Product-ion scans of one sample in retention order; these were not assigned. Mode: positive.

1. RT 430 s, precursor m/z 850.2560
strong (>30%): 355.060 356.061 371.093
medium (5-30%): 167.033 223.047 225.024 281.038 284.999 297.070 299.050 357.060 359.017 360.020 361.022 372.094 373.089 429.083 445.112

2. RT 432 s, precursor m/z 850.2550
strong (>30%): 299.049 355.061 356.061 359.021 371.092
medium (5-30%): 223.047 225.028 281.038 284.996 297.070 341.008 357.059 360.018 361.018 372.094 373.085 429.083 445.115

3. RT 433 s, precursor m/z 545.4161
strong (>30%): 191.085
medium (5-30%): 192.087 267.105 542.564 543.471 545.418
weak (<5%): 209.062 209.095 329.945 543.386 543.576

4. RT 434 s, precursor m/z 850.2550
strong (>30%): 355.062 356.062 371.092
medium (5-30%): 149.022 223.045 225.025 281.037 284.997 297.072 299.050 300.050 357.058 359.020 360.020 372.094 429.084 430.086 445.116

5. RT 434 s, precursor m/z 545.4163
strong (>30%): 191.084
medium (5-30%): 192.088 542.557 543.573 545.414
weak (<5%): 411.980 493.989 543.473

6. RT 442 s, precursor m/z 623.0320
strong (>30%): 477.985 540.004 623.032
medium (5-30%): 289.932 331.943 351.951 393.963 413.970 415.966 455.982 457.979 475.990 541.007 558.015
weak (<5%): 269.922 290.915 329.948 353.946

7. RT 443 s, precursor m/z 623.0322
strong (>30%): 477.985 540.004 558.015 623.032
medium (5-30%): 289.931 331.944 351.950 393.964 413.970 415.966 455.983 457.981 475.990 541.006
weak (<5%): 269.923 287.934 353.947 373.957

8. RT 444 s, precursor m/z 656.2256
strong (>30%): 237.063
medium (5-30%): 238.064 239.062 311.089
weak (<5%): 163.038 167.034 181.049 182.053 223.046 225.025 225.066 240.061 299.050 312.086 385.110 653.563 654.551 654.658

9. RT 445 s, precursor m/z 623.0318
strong (>30%): 477.986 540.004 623.032
medium (5-30%): 289.930 331.944 351.952 393.963 413.971 415.966 455.983 457.979 475.990 541.007 558.015
weak (<5%): 269.922 290.914 333.940 353.947

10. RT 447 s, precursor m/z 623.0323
strong (>30%): 477.985 540.004 558.016 623.032
medium (5-30%): 289.932 331.944 351.952 353.945 393.964 413.970 415.966 455.983 457.979 475.989 541.007
weak (<5%): 269.924 290.915 395.959

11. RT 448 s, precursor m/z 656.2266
strong (>30%): 237.063
medium (5-30%): 123.014 238.065 239.063 653.398 654.621 654.657
weak (<5%): 311.088 654.557

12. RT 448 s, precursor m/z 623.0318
strong (>30%): 477.985 540.004 558.015 623.031
medium (5-30%): 289.930 331.943 351.951 353.946 393.963 413.970 415.966 455.982 475.990 541.006
weak (<5%): 287.935 311.934 333.938 457.978

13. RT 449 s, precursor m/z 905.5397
strong (>30%): 567.216 626.230 627.235 628.238 629.235 905.541
medium (5-30%): 568.217 569.212 570.223 630.236
weak (<5%): 123.014 292.144 437.241 493.177 539.183 625.241 631.248

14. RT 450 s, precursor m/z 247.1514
strong (>30%): 124.060 148.063
medium (5-30%): 107.031 125.065 165.091 189.094

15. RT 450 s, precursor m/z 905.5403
strong (>30%): 567.214 627.238 628.237 629.234 905.539
medium (5-30%): 568.215 569.215 626.229 630.241
weak (<5%): 306.160 551.227 554.200 570.212 631.238

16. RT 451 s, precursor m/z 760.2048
strong (>30%): 223.046 299.051 355.062
medium (5-30%): 224.047 225.027 266.985 281.039 284.998 297.069 300.051 301.047 356.062 357.058 359.021 371.093 372.088 373.084 429.085

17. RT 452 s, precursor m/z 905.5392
strong (>30%): 567.215 626.230 627.236 628.236 629.233 905.540
medium (5-30%): 568.214 569.212 630.236
weak (<5%): 306.157 493.181 553.202 570.223 591.259 592.265 599.234 631.241

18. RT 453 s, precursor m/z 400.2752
strong (>30%): 400.277
medium (5-30%): 121.072 398.272

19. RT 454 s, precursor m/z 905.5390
strong (>30%): 567.214 627.238 628.239 629.237 905.539
medium (5-30%): 568.215 569.213 570.218 626.229 630.236
weak (<5%): 493.186 591.251 625.260 631.240

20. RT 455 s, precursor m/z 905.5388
strong (>30%): 567.217 626.230 627.235 628.237 629.234 905.539
medium (5-30%): 568.218 569.211 570.213 630.240
weak (<5%): 292.138 306.159 493.177 567.101 571.211 903.579

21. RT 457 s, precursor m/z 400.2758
strong (>30%): 400.275
medium (5-30%): 184.868

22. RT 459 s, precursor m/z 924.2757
strong (>30%): 299.050 355.060 356.062 371.092 429.083
medium (5-30%): 223.048 281.042 284.996 341.010 357.060 359.018 360.025 361.021 372.093 373.086 430.085 445.115 573.199

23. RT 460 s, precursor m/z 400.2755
strong (>30%): 400.275
medium (5-30%): 268.338
weak (<5%): 398.263

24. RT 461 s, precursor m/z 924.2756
strong (>30%): 355.062 371.093 429.081
medium (5-30%): 223.048 284.998 297.068 299.049 356.061 357.060 359.020 360.021 361.023 372.093 373.091 430.085 431.083 445.114 573.203

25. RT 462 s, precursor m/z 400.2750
strong (>30%): 400.274
weak (<5%): 398.271

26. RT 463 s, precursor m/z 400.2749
strong (>30%): 400.276
medium (5-30%): 399.258 399.299

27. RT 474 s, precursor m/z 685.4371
strong (>30%): 685.436
weak (<5%): 367.165

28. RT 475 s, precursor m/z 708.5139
strong (>30%): 495.263 551.327 552.330 607.391 608.394 663.454 664.455
medium (5-30%): 123.017 196.972 439.194 496.265 497.269 609.396 665.459 705.642
weak (<5%): 705.437

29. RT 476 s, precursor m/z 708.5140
strong (>30%): 495.261 551.324 552.332 607.388 608.394 663.453 664.458
medium (5-30%): 237.093 439.197 496.266 553.332 665.461 705.542
weak (<5%): 184.870 383.127 497.270 609.397

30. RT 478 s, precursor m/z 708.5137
strong (>30%): 495.263 551.325 552.331 607.389 608.395 663.456 664.460
medium (5-30%): 439.198 440.207 496.264 497.270 553.337 609.400 665.457
weak (<5%): 196.973 644.996 705.365 705.664

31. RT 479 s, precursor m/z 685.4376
strong (>30%): 685.437

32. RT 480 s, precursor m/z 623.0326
strong (>30%): 477.985 540.004 623.031
medium (5-30%): 331.944 351.950 393.964 413.973 415.966 455.982 457.980 475.990 541.005 558.015
weak (<5%): 269.922 289.930 353.949

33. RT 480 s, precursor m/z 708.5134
strong (>30%): 495.263 496.264 551.327 552.331 607.390 608.391 663.453 664.457
medium (5-30%): 439.198 440.195 553.330 609.396 665.459
weak (<5%): 383.135 497.276 498.278 610.409 708.511

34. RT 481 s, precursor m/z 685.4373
strong (>30%): 685.437
weak (<5%): 683.597

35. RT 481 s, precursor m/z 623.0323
strong (>30%): 477.985 540.003 623.032
medium (5-30%): 289.931 331.942 351.950 393.964 413.971 415.966 455.982 475.988 541.005 558.015
weak (<5%): 311.935 395.960

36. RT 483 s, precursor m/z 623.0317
strong (>30%): 477.986 540.003 623.031
medium (5-30%): 289.932 331.943 351.951 393.964 413.970 415.965 455.984 457.978 475.990 541.007 558.014
weak (<5%): 125.965 353.944 395.958 478.981

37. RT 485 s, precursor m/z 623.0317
strong (>30%): 540.003 623.032
medium (5-30%): 289.934 331.944 351.952 393.963 413.972 415.966 455.984 475.990 477.986 541.006 558.017
weak (<5%): 290.914 353.948 457.980

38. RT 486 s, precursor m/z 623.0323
strong (>30%): 477.986 540.005 558.019 623.032
medium (5-30%): 311.935 331.946 351.951 391.965 393.964 413.969 415.966 455.983 457.977 475.990 541.008
weak (<5%): 289.933 290.917 395.960

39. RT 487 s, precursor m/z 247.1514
strong (>30%): 124.060
medium (5-30%): 107.031 125.063 148.063 165.091
weak (<5%): 65.998 83.027 189.091

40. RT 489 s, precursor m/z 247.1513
strong (>30%): 124.060
medium (5-30%): 107.031 125.063 148.063 165.091
weak (<5%): 149.070

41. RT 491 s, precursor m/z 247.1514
strong (>30%): 124.060
medium (5-30%): 107.034 148.063 165.091
weak (<5%): 83.028 125.066 189.091

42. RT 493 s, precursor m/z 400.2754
strong (>30%): 400.275
weak (<5%): 158.944

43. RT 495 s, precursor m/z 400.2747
strong (>30%): 400.276
medium (5-30%): 399.300

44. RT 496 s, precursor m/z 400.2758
strong (>30%): 400.274
weak (<5%): 137.030

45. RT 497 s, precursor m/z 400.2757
strong (>30%): 400.276
medium (5-30%): 90.947
weak (<5%): 158.940

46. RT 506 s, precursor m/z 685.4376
strong (>30%): 685.441
medium (5-30%): 239.086 341.007 359.021 429.088 430.085 600.519 683.627
weak (<5%): 356.059 682.620 683.433

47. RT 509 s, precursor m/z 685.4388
strong (>30%): 685.441
medium (5-30%): 90.945 295.142 683.443 683.625
weak (<5%): 682.624

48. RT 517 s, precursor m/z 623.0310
strong (>30%): 477.984 540.003 623.033
medium (5-30%): 125.966 289.931 290.915 331.942 351.953 353.946 393.963 413.969 415.965 455.985 457.980 475.988 541.002 558.015 559.017

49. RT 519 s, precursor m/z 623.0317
strong (>30%): 477.987 540.004 558.016 623.032
medium (5-30%): 331.943 351.949 393.962 413.971 415.964 455.982 457.980 475.992 541.008
weak (<5%): 329.951 333.940 353.945 478.988 619.596

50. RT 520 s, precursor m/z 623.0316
strong (>30%): 477.986 540.004 623.031
medium (5-30%): 269.924 331.945 351.953 393.964 413.968 415.969 455.983 475.990 541.006 558.016 559.022
weak (<5%): 125.964 311.938 353.947 457.978

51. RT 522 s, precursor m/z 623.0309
strong (>30%): 477.986 540.003 558.012 623.032
medium (5-30%): 125.965 289.931 291.926 331.945 351.953 393.962 413.969 415.966 455.984 457.980 475.987 541.007
weak (<5%): 290.917 478.989

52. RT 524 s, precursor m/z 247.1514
strong (>30%): 124.060
medium (5-30%): 107.031 125.063 148.064 165.092 189.094
weak (<5%): 83.029 206.122

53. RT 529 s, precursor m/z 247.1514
strong (>30%): 124.060
medium (5-30%): 107.033 148.063 149.067 165.094
weak (<5%): 83.028 125.064 189.094

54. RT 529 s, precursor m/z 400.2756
strong (>30%): 400.275
medium (5-30%): 398.257
weak (<5%): 90.946 226.939

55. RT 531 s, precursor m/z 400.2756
strong (>30%): 400.276
medium (5-30%): 90.947
weak (<5%): 123.012 398.258

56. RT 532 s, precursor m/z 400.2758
strong (>30%): 400.275
medium (5-30%): 90.945 158.940
weak (<5%): 71.947 197.060

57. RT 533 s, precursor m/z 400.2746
strong (>30%): 400.275
medium (5-30%): 90.947 196.971
weak (<5%): 158.943

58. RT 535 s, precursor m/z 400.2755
strong (>30%): 400.275
medium (5-30%): 90.947
weak (<5%): 158.945 196.973 398.258

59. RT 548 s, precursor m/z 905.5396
strong (>30%): 567.214 626.228 627.237 628.242 629.234 905.541
medium (5-30%): 226.936 239.081 355.066 568.225 569.214
weak (<5%): 359.016 430.081

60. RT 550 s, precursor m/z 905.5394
strong (>30%): 567.216 626.223 627.235 628.236 629.233 905.539
medium (5-30%): 158.941 196.974 226.935 355.063 357.060 429.078 568.219 569.210 592.256 630.248

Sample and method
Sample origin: Moorena bouillonii
Instrument: impact HD
Study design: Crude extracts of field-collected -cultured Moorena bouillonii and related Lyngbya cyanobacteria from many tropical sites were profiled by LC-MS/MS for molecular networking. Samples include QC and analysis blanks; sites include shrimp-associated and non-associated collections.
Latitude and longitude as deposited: 13.44 N, 144.64 E
Extract: dichloromethane-methanol (2:1)
Shrimp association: nonshrimp
Setting: Guam
Material: cyanobacterial biomass
Data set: Moorena bouillonii extracts
MassIVE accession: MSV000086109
